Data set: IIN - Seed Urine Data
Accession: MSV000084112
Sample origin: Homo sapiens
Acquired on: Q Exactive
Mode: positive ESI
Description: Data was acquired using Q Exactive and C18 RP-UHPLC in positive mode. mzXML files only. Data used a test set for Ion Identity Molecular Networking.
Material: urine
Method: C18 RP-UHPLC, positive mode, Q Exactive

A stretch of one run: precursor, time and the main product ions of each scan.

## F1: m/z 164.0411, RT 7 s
M/Z	141.0251	84.9598	135.0077	164.0414	139.9823	116.9972	102.9703	116.9662	98.9866	120.9808	105.0329	139.0291	56.9651	140.9829	144.9918	141.9782	119.9967	100.0757	153.0184	136.0754	80.9452	117.0547
height	1000	954	468	352	292	264	257	141	136	136	112	67	65	63	62	61	56	49	43	42	39	35

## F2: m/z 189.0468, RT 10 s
M/Z	147.0252	165.0353	119.0302	161.0520	137.0408	88.9527	147.9771	179.0625	61.0401	166.9515	130.0502	137.9873	128.0704	165.9881	83.0855	125.0962	130.0856	146.0818	81.0700	118.0458	149.9406	154.0678
height	1000	343	239	216	178	61	61	58	50	50	49	48	47	46	40	38	37	36	32	32	31	30

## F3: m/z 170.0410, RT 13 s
M/Z	147.0250	119.0301	137.0407	165.0357	128.0192	148.0262	129.0137	101.0195	146.0298	120.0311	138.0417	118.0349
height	1000	619	386	274	73	62	62	60	40	33	22	21

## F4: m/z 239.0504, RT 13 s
M/Z	161.0520	197.0286	179.0624	179.0181	155.0069	136.9963	177.9670	210.0044	143.0412	89.0597	162.0526	84.9597	118.0462	234.9610	198.0297	90.9476	180.0632	192.9844	180.0190	216.9506	195.9777	84.0808
height	1000	621	558	418	170	144	108	76	66	65	61	61	50	48	41	39	39	33	33	31	31	29

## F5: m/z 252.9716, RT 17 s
M/Z	136.0481	140.0681	252.9722	80.9480	155.0513	154.0474	135.0030	140.0439	138.0526	114.0660	195.0238	74.0966	62.9821	116.1068	104.9922	137.0525	148.9616	177.0137	83.0217	139.0558	84.0808	193.0970
height	1000	556	85	76	72	71	67	65	62	44	43	42	36	36	35	34	34	29	27	27	25	25

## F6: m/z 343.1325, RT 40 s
M/Z	132.0444	131.0491	163.0754	150.0550	114.0662	222.1126	167.0681	133.0479	164.0789	211.1075	134.0268	85.0285	103.0543	70.0653
height	1000	721	705	223	120	105	89	42	39	34	33	30	27	22

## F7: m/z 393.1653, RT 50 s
M/Z	188.0706	205.0972	146.0600	189.0739	159.0918	144.0808	114.0662
height	1000	271	193	61	31	28	24

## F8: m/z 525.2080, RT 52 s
M/Z	188.0706	205.0972	146.0601	189.0741	159.0916	144.0804	148.0605
height	1000	298	153	55	27	22	21

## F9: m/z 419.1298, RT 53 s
M/Z	61.0401	137.0597	188.0706	114.0662	183.0656	86.0965	205.0977	146.0600	211.0582	183.1132
height	1000	204	144	84	51	37	36	33	33	24

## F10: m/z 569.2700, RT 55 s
M/Z	188.0707	205.0973	146.0600	189.0741	211.0578	159.0918	206.1006	144.0808
height	1000	373	188	74	49	24	22	21

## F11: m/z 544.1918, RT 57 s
M/Z	188.0707	205.0973	146.0601	189.0743	144.0808	159.0921
height	1000	239	204	80	31	26

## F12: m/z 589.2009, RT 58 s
M/Z	188.0706	205.0972	146.0600	189.0741	144.0809	159.0918
height	1000	344	182	75	26	24
